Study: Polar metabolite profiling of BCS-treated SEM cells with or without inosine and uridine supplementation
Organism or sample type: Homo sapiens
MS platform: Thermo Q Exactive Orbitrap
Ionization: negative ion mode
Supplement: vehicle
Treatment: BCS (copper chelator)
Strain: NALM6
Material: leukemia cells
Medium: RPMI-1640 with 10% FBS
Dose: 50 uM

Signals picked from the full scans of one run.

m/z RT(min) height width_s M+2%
391.982 14.54 2.6e4 17 -
507.062 14.56 8.2e4 36 -
715.944 14.56 4.5e4 28 -
197.997 14.56 4.3e4 11 -
198.972 14.56 3.5e4 43 -
94.984 14.56 2.9e4 13 -
361.041 14.56 2.7e4 12 -
531.976 14.58 4.4e4 19 -
104.036 14.58 2.6e4 24 -
357.467 14.60 3.7e4 25 -
244.987 14.60 3.6e4 40 -
203.021 14.60 3.0e4 37 -
180.031 14.60 2.9e4 30 -
468.959 14.60 2.9e4 17 -
335.026 14.60 2.8e4 10 -
381.970 14.62 2.1e5 28 -
442.962 14.62 3.6e4 66 -
157.027 14.62 2.7e4 12 -
128.037 14.64 1.2e6 16 -
89.024 14.64 5.8e5 38 -
350.861 14.64 3.1e4 34 -
221.083 14.64 3.0e4 53 -
572.001 14.64 2.7e4 12 -
269.212 14.64 2.6e4 19 -
333.019 14.64 2.6e4 12 -
141.021 14.66 2.2e5 19 -
186.991 14.66 4.8e4 44 -
241.218 14.66 3.2e4 36 -
428.932 14.66 2.8e4 42 -
281.248 14.68 2.8e4 17 -
384.003 14.70 5.7e5 17 -
94.978 14.70 2.7e4 20 -
233.031 14.70 2.7e4 23 -
394.986 14.72 5.8e4 36 -
265.148 14.72 3.0e4 38 -
384.960 14.72 2.9e4 8 -
289.029 14.72 2.7e4 24 -
293.997 14.74 3.3e4 10 -
90.028 14.74 2.6e4 20 -
124.018 14.74 2.6e4 11 -
229.977 14.76 1.7e6 30 5
254.982 14.76 9.2e5 17 6
197.997 14.76 3.8e4 11 -
187.983 14.76 3.4e4 24 -
136.864 14.76 3.1e4 13 -
128.037 14.78 1.2e6 10 -
185.988 14.78 6.6e5 31 -
155.990 14.78 8.9e4 17 -
394.944 14.78 4.5e4 11 -
217.977 14.78 3.1e4 16 -
396.970 14.80 1.3e5 31 -
305.015 14.80 4.3e4 17 -
152.048 14.80 2.9e4 25 -
126.906 14.80 2.8e4 8 -
137.045 14.80 2.6e4 18 -
369.003 14.82 1.4e5 16 -
298.987 14.82 6.3e4 30 -
390.031 14.82 6.2e4 20 -
280.903 14.82 4.4e4 130 -
325.014 14.82 3.9e4 22 -
166.045 14.82 2.5e4 6 -
257.030 14.82 2.5e4 14 -
479.068 14.84 5.9e4 29 -
218.945 14.84 3.6e4 79 -
401.036 14.84 3.2e4 18 -
127.053 14.84 3.0e4 14 -
152.982 14.84 3.0e4 29 -
215.014 14.84 2.9e4 13 -
199.955 14.84 2.8e4 26 -
96.960 14.86 6.6e5 19 -
164.985 14.86 4.0e4 85 -
238.892 14.86 3.8e4 22 -
377.037 14.86 3.4e4 22 -
129.021 14.88 1.3e6 12 -
118.024 14.88 2.8e4 41 -
503.049 14.92 3.2e4 11 -
206.047 14.94 2.9e4 87 -
173.083 14.94 2.6e4 24 -
138.972 14.94 2.6e4 25 -
144.977 14.94 2.6e4 10 -
258.921 14.96 1.8e5 230 -
378.988 15.00 5.4e5 23 -
135.047 15.00 2.9e4 18 -
150.003 15.02 3.2e4 28 -
294.904 15.02 3.1e4 28 -
217.977 15.02 3.1e4 7 -
530.909 15.02 3.0e4 18 -
127.005 15.04 5.2e5 11 -
511.887 15.04 4.1e4 20 -
184.026 15.04 2.9e4 8 -
130.052 15.04 2.9e4 14 -
168.083 15.04 2.8e4 59 -
258.008 15.04 2.8e4 22 -
185.083 15.04 2.6e4 8 -
508.927 15.06 7.7e4 22 -
275.979 15.06 5.3e4 35 -
407.902 15.06 3.4e4 10 -
134.975 15.06 2.7e4 23 -
411.175 15.08 6.1e4 14 -
225.005 15.08 5.2e4 29 -
433.945 15.08 4.1e4 16 -
211.967 15.08 4.0e4 20 -
319.970 15.08 3.7e4 25 -
128.037 15.10 1.2e6 20 -
426.955 15.10 3.9e5 18 -
212.974 15.10 3.4e5 24 -
396.970 15.10 1.2e5 8 -
259.921 15.10 4.5e4 107 -
488.937 15.10 3.8e4 26 -
369.970 15.10 3.4e4 19 -
152.982 15.10 3.3e4 26 -
533.059 15.10 3.3e4 16 -
123.021 15.10 3.0e4 7 -
185.119 15.10 2.9e4 28 -
166.052 15.10 2.8e4 25 -
322.980 15.12 2.9e5 25 12
112.990 15.12 2.2e5 22 -
110.992 15.12 1.2e5 23 -
411.183 15.12 7.4e4 8 -
454.923 15.12 6.6e4 17 -
183.972 15.12 4.0e4 25 -
197.997 15.12 3.7e4 59 -
165.032 15.12 3.4e4 46 -
170.981 15.12 3.2e4 20 -
552.890 15.12 2.8e4 10 -
108.023 15.12 2.8e4 25 -
410.931 15.14 2.8e5 24 -
167.977 15.14 2.4e5 23 -
432.942 15.14 1.4e5 22 -
410.923 15.14 8.3e4 24 -
102.742 15.14 8.2e4 25 -
229.986 15.14 5.0e4 85 -
169.989 15.14 4.9e4 23 -
410.915 15.14 4.4e4 18 -
336.328 15.14 3.5e4 31 -
183.001 15.14 3.1e4 22 -
325.911 15.14 2.8e4 25 -
199.955 15.14 2.7e4 7 -
822.931 15.16 1.6e5 18 25
510.886 15.16 1.2e5 23 -
414.951 15.16 6.8e4 28 -
108.005 15.16 4.9e4 19 -
83.025 15.16 3.9e4 28 -
363.996 15.16 3.3e4 13 -
211.019 15.16 3.2e4 86 -
171.001 15.16 2.8e4 68 -
220.937 15.18 6.0e4 60 -
153.993 15.18 5.5e4 34 -
178.052 15.18 3.8e4 12 -
134.917 15.18 3.1e4 32 -
511.030 15.18 3.0e4 16 -
80.965 15.20 6.4e5 23 -
410.937 15.20 2.2e5 24 -
228.999 15.20 1.5e5 17 -
292.982 15.20 5.2e4 23 -
268.046 15.20 5.0e4 26 -
258.894 15.20 3.5e4 16 -
224.057 15.20 3.0e4 36 -
174.948 15.20 2.7e4 52 -
169.027 15.22 3.8e4 30 -
207.013 15.22 2.8e4 12 -
806.936 15.24 7.5e4 24 -
152.997 15.24 4.7e4 31 -
355.042 15.24 4.4e4 19 -
174.938 15.24 3.9e4 100 -
135.047 15.24 3.1e4 59 -
187.062 15.24 2.9e4 7 -
215.986 15.24 2.7e4 11 -
309.916 15.26 4.5e4 104 -
179.047 15.26 2.8e4 8 -
128.037 15.28 1.2e6 16 -
312.894 15.28 2.8e4 32 -
286.912 15.28 2.8e4 8 -
336.869 15.28 2.7e4 19 -
127.005 15.30 4.7e5 75 -
215.014 15.30 3.9e4 16 -
233.030 15.30 2.6e4 16 -
336.011 15.32 5.4e4 20 -
90.028 15.32 3.0e4 24 -
273.983 15.32 2.7e4 10 -
301.020 15.32 2.6e4 13 -
169.099 15.32 2.6e4 10 -
129.021 15.34 1.2e6 22 -
278.999 15.34 6.2e4 26 -
175.018 15.34 4.4e4 10 -
494.890 15.34 3.9e4 112 -
121.001 15.34 3.3e4 99 -
235.122 15.34 2.8e4 12 -
227.998 15.36 4.4e4 20 -
294.904 15.36 3.5e4 12 -
276.932 15.36 3.3e4 121 -
183.000 15.36 2.9e4 16 -
137.045 15.36 2.7e4 23 -
271.987 15.38 4.7e5 17 -
358.881 15.38 3.8e4 135 -
173.083 15.38 2.9e4 18 -
335.008 15.40 3.3e5 26 -
130.052 15.40 3.4e4 58 -
398.957 15.40 3.1e4 22 -
127.042 15.40 2.8e4 29 -
129.021 15.42 1.3e6 12 -
175.033 15.42 5.4e4 101 -
331.031 15.42 4.1e4 30 -
288.975 15.42 3.7e4 61 -
468.959 15.42 3.4e4 81 -
333.010 15.42 3.3e4 36 -
200.009 15.42 3.0e4 11 -
390.032 15.42 2.8e4 25 -
141.003 15.44 3.1e5 18 -
184.992 15.44 1.1e5 16 -
389.047 15.44 7.2e4 16 -
231.992 15.44 4.6e4 16 -
607.938 15.44 4.0e4 69 -
328.031 15.44 3.8e4 20 -
368.055 15.44 3.5e4 71 -
138.972 15.44 3.0e4 66 -
138.943 15.44 2.7e4 41 -
80.965 15.46 6.3e5 18 -
245.972 15.46 2.7e5 69 -
257.925 15.46 5.6e4 175 -
187.062 15.46 3.2e4 53 -
261.025 15.46 2.8e4 10 -
111.030 15.46 2.8e4 25 -
337.041 15.46 2.7e4 19 -
444.947 15.48 3.3e5 22 15
365.994 15.48 1.3e5 29 -
549.932 15.48 8.3e4 30 -
282.993 15.48 4.5e4 86 -
175.018 15.48 4.1e4 16 -
176.934 15.48 3.1e4 29 -
226.182 15.48 2.7e4 22 -
444.965 15.50 1.3e5 19 -
245.954 15.50 8.5e4 22 -
159.067 15.50 3.1e4 77 -
221.083 15.50 2.7e4 31 -
198.955 15.52 1.8e5 287 -
450.948 15.52 3.5e4 23 -
273.942 15.52 3.3e4 82 -
136.941 15.52 3.1e4 152 -
127.053 15.52 2.9e4 78 -
275.997 15.52 2.7e4 17 -
138.003 15.54 6.8e4 25 -
408.003 15.54 4.9e4 16 -
499.149 15.54 4.5e4 53 -
314.006 15.54 3.9e4 117 -
242.961 15.54 3.0e4 57 -
152.982 15.54 2.9e4 21 -
192.912 15.56 5.0e4 86 -
175.018 15.56 4.7e4 13 -
135.946 15.56 3.7e4 98 -
279.939 15.56 3.2e4 16 -
206.047 15.56 3.2e4 28 -
272.883 15.58 2.2e5 97 -
247.987 15.58 1.4e5 33 -
359.026 15.58 6.2e4 20 -
790.941 15.58 6.0e4 41 -
781.960 15.58 5.9e4 28 -
273.883 15.58 5.3e4 95 -
586.992 15.58 3.2e4 18 -
126.906 15.58 3.0e4 19 -
139.053 15.58 2.9e4 14 -
96.960 15.60 6.5e5 57 -
779.962 15.60 2.1e5 28 -
372.971 15.60 1.6e5 68 -
390.982 15.60 1.5e5 94 -
195.907 15.60 1.4e5 103 -
350.861 15.60 4.5e4 81 -
428.933 15.60 3.7e4 91 -
143.036 15.60 3.4e4 33 -
123.021 15.60 2.9e4 13 -
335.902 15.60 2.9e4 59 -
89.024 15.63 6.1e5 22 -
389.475 15.63 2.7e5 25 -
394.938 15.63 7.2e4 106 -
390.474 15.63 6.4e4 22 -
157.052 15.63 3.3e4 70 -
112.014 15.63 3.0e4 31 -
100.004 15.63 2.7e4 62 -
112.939 15.63 2.7e4 10 -
80.965 15.65 5.9e5 8 -
138.021 15.65 5.6e5 8 -
175.018 15.65 5.4e4 19 -
383.047 15.65 4.2e4 69 -
184.962 15.65 4.1e4 22 -
123.058 15.65 3.4e4 186 -
185.970 15.65 3.3e4 34 -
301.020 15.65 3.3e4 12 -
244.994 15.65 3.1e4 14 -
176.934 15.65 3.0e4 96 -
165.032 15.65 2.7e4 13 -
513.165 15.65 2.7e4 7 -
171.001 15.65 2.6e4 10 -
178.052 15.65 2.6e4 11 -
277.943 15.67 2.4e5 87 -
780.965 15.67 8.3e4 23 -
274.003 15.67 6.3e4 90 -
427.940 15.67 4.6e4 94 -
246.975 15.67 2.7e4 13 -
98.743 15.67 2.6e4 118 -
593.977 15.71 3.7e4 59 -
128.037 15.73 1.1e6 25 -
501.216 15.73 3.3e4 70 -
194.047 15.73 2.6e4 25 -
138.021 15.75 5.7e5 10 -
356.976 15.77 3.9e4 74 -
394.999 15.77 3.3e4 41 -
173.083 15.77 2.8e4 13 -
244.987 15.77 2.7e4 28 -
363.977 15.81 7.4e5 25 -
570.998 15.81 1.4e5 66 -
371.975 15.81 4.3e4 76 -
309.985 15.81 3.0e4 35 -
199.955 15.81 2.8e4 8 -
258.008 15.81 2.6e4 48 -
394.930 15.81 2.6e4 22 -
394.944 15.83 4.7e4 89 -
80.965 15.85 6.3e5 19 -
398.957 15.85 3.3e4 23 -
405.031 15.87 1.2e5 21 -
391.982 15.87 3.2e4 25 -
370.024 15.87 3.1e4 16 -
521.983 15.87 2.7e4 8 -
172.831 15.87 2.7e4 18 -
353.975 15.89 4.7e4 22 -
124.989 15.89 3.2e4 22 -
94.977 15.89 3.1e4 81 -
450.948 15.89 3.1e4 37 -
83.025 15.89 2.9e4 14 -
198.987 15.89 2.7e4 41 -
128.037 15.91 1.1e6 7 -
253.002 15.91 4.0e4 100 -
572.001 15.91 3.0e4 63 -
181.993 15.97 3.2e4 56 -
381.988 15.99 7.9e5 22 6
175.018 15.99 5.1e4 52 -
330.980 15.99 3.3e4 52 -
329.925 15.99 3.2e4 37 -
129.021 16.01 1.4e6 35 -
485.134 16.01 3.8e4 87 -
173.083 16.01 3.1e4 69 -
112.939 16.01 2.7e4 18 -
102.020 16.01 2.6e4 12 -
89.024 16.03 5.4e5 6 -
396.970 16.03 1.4e5 13 -
337.998 16.03 4.0e4 22 -
128.037 16.05 1.2e6 6 -
326.052 16.05 8.3e4 19 -
274.880 16.05 2.8e4 34 -
532.063 16.07 2.9e4 12 -
430.864 16.09 3.7e4 74 -
298.914 16.11 8.8e4 169 -
258.894 16.11 3.6e4 39 -
218.945 16.11 2.8e4 57 -
189.041 16.11 2.7e4 29 -
513.165 16.13 2.7e4 40 -
80.965 16.15 6.5e5 11 -
533.059 16.15 8.0e4 19 -
393.999 16.15 5.4e4 17 -
124.005 16.15 4.0e4 13 -
83.025 16.15 3.7e4 31 -
100.012 16.15 2.7e4 39 -
138.021 16.17 5.6e5 35 -
152.048 16.17 2.6e4 93 -
433.932 16.19 3.8e4 19 -
199.026 16.19 3.4e4 16 -
157.027 16.19 2.6e4 34 -
431.970 16.21 1.0e5 21 -
170.834 16.21 5.9e4 59 -
188.987 16.21 4.3e4 47 -
152.982 16.21 3.4e4 23 -
586.993 16.21 3.4e4 42 -
206.031 16.21 2.8e4 63 -
550.919 16.23 4.6e4 91 -
170.997 16.23 4.0e4 138 -
179.047 16.23 3.0e4 8 -
279.939 16.23 3.0e4 33 -
389.986 16.25 3.9e4 60 -
124.018 16.25 2.7e4 7 -
89.024 16.27 5.2e5 13 -
312.894 16.27 3.9e4 68 -
303.465 16.27 3.2e4 10 -
284.974 16.27 3.1e4 51 -
172.831 16.27 3.0e4 16 -
332.897 16.27 2.6e4 59 -
129.021 16.29 1.3e6 11 -
383.968 16.29 4.1e4 90 -
80.965 16.31 6.0e5 10 -
261.966 16.31 1.8e5 33 -
336.898 16.31 8.6e4 146 -
692.017 16.31 4.7e4 28 -
256.976 16.31 3.3e4 17 -
330.980 16.31 3.3e4 48 -
184.992 16.31 2.7e4 29 -
264.899 16.33 3.4e4 33 -
395.000 16.35 3.7e4 58 -
138.943 16.35 3.0e4 25 -
259.977 16.35 2.7e4 94 -
494.890 16.35 2.7e4 7 -
194.941 16.37 7.1e4 62 -
196.904 16.37 4.6e4 88 -
